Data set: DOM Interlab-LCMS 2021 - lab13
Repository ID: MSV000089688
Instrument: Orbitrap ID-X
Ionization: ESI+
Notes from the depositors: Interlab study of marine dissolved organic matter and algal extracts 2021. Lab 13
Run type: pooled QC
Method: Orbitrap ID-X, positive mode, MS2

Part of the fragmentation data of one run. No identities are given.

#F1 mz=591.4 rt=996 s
{"msms": [[86.9, 49], [91.1, 999], [123.9, 50], [130.1, 60], [134.9, 53], [159.1, 227], [165.5, 56], [172.0, 50], [173.5, 87], [173.5, 58], [185.1, 44], [217.1, 58], [227.2, 249], [239.1, 214], [255.5, 226], [256.5, 65], [261.1, 128], [263.1, 49], [291.9, 50], [297.2, 56], [307.2, 508], [375.3, 57], [571.9, 49]]}

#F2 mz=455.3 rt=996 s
{"msms": [[89.1, 48], [91.1, 999], [130.1, 96], [159.1, 142], [173.5, 76], [173.5, 77], [227.2, 65], [239.1, 253], [239.4, 66], [261.1, 180], [278.2, 43], [279.2, 45], [307.2, 228], [346.2, 52]]}

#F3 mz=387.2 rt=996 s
{"msms": [[63.0, 42], [91.1, 999], [130.1, 350], [173.5, 102], [237.1, 44], [239.1, 133], [278.2, 95], [325.7, 43], [387.6, 115]]}

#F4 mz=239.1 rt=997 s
{"msms": [[63.0, 54], [70.4, 52], [77.2, 60], [89.1, 683], [91.1, 999], [91.9, 56], [107.6, 60], [112.2, 53], [121.7, 69], [124.1, 54], [130.1, 66], [130.2, 54], [131.3, 59], [133.2, 299], [173.5, 520], [239.4, 63]]}

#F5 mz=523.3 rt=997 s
{"msms": [[75.4, 40], [81.0, 45], [91.1, 999], [130.1, 106], [159.1, 193], [173.5, 231], [217.1, 70], [227.2, 87], [239.1, 401], [241.1, 44], [261.1, 151], [307.2, 433], [308.2, 45], [346.2, 43], [523.1, 102]]}

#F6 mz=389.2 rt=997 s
{"msms": [[91.1, 999], [130.1, 46], [159.1, 95], [185.1, 239], [217.1, 50], [239.1, 260], [241.1, 53], [253.1, 104], [261.1, 133], [307.2, 101]]}

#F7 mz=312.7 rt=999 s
{"msms": [[60.1, 45], [67.5, 34], [70.2, 30], [92.7, 29], [126.7, 35], [146.8, 32], [146.8, 45], [146.9, 34], [146.9, 34], [169.6, 40], [173.5, 54], [173.5, 47], [185.1, 53], [195.3, 37], [202.9, 37], [233.8, 33], [271.6, 31], [312.5, 53], [312.6, 505], [312.7, 999]]}

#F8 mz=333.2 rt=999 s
{"msms": [[60.8, 62], [89.1, 159], [91.1, 58], [91.1, 58], [117.0, 147], [151.2, 114], [153.1, 119], [165.2, 81], [169.1, 155], [173.5, 156], [173.5, 287], [176.1, 138], [179.1, 156], [185.1, 119], [192.1, 121], [197.1, 523], [198.1, 59], [199.1, 100], [202.1, 126], [207.1, 147], [215.1, 171], [220.1, 581], [229.1, 129], [230.1, 228], [243.2, 425], [249.1, 59], [252.1, 120], [269.1, 174], [275.2, 91], [281.1, 69], [287.2, 999], [288.2, 82], [292.2, 216], [310.2, 950], [311.2, 118], [333.2, 748]]}

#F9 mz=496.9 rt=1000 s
{"msms": [[89.1, 658], [91.1, 66], [133.2, 521], [177.3, 118], [195.3, 50], [197.4, 52], [283.5, 999], [284.5, 142], [479.9, 58], [496.9, 56]]}

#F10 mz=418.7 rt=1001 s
{"msms": [[65.0, 60], [71.2, 141], [73.1, 64], [76.4, 67], [81.8, 66], [85.2, 80], [91.1, 462], [101.2, 133], [111.2, 244], [112.9, 55], [123.3, 68], [127.9, 75], [129.2, 340], [130.1, 108], [147.2, 274], [149.2, 386], [159.1, 166], [173.5, 107], [183.3, 164], [201.3, 999], [297.5, 77], [309.2, 97], [329.5, 260], [401.6, 614], [402.6, 128]]}

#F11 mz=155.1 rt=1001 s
{"msms": [[51.5, 50], [53.7, 51], [55.1, 96], [56.1, 79], [58.1, 56], [59.9, 48], [73.0, 128], [73.1, 322], [82.1, 83], [85.2, 45], [90.1, 205], [90.6, 113], [91.0, 58], [91.1, 627], [93.6, 421], [94.9, 44], [96.1, 45], [100.1, 123], [101.6, 210], [102.1, 237], [102.6, 999], [103.1, 75], [110.5, 46], [113.1, 101], [113.6, 80], [114.1, 242], [114.1, 606], [114.2, 101], [120.1, 123], [122.1, 232], [140.1, 108], [145.1, 57], [155.3, 90], [155.3, 534]]}

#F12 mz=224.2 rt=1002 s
{"msms": [[57.0, 83], [58.1, 82], [59.1, 55], [60.1, 54], [73.0, 75], [79.1, 108], [91.0, 42], [91.1, 52], [93.2, 403], [110.1, 43], [114.1, 999], [115.1, 75], [121.2, 131], [132.1, 312], [133.1, 129], [138.1, 141], [142.1, 306], [151.1, 51], [155.1, 936], [156.1, 495], [157.1, 85], [160.1, 345], [165.2, 242], [166.3, 56], [175.2, 61], [178.1, 333], [179.2, 812], [180.2, 142], [183.1, 41], [183.2, 703], [198.2, 77], [201.2, 691], [224.2, 135], [224.2, 45], [224.4, 662]]}
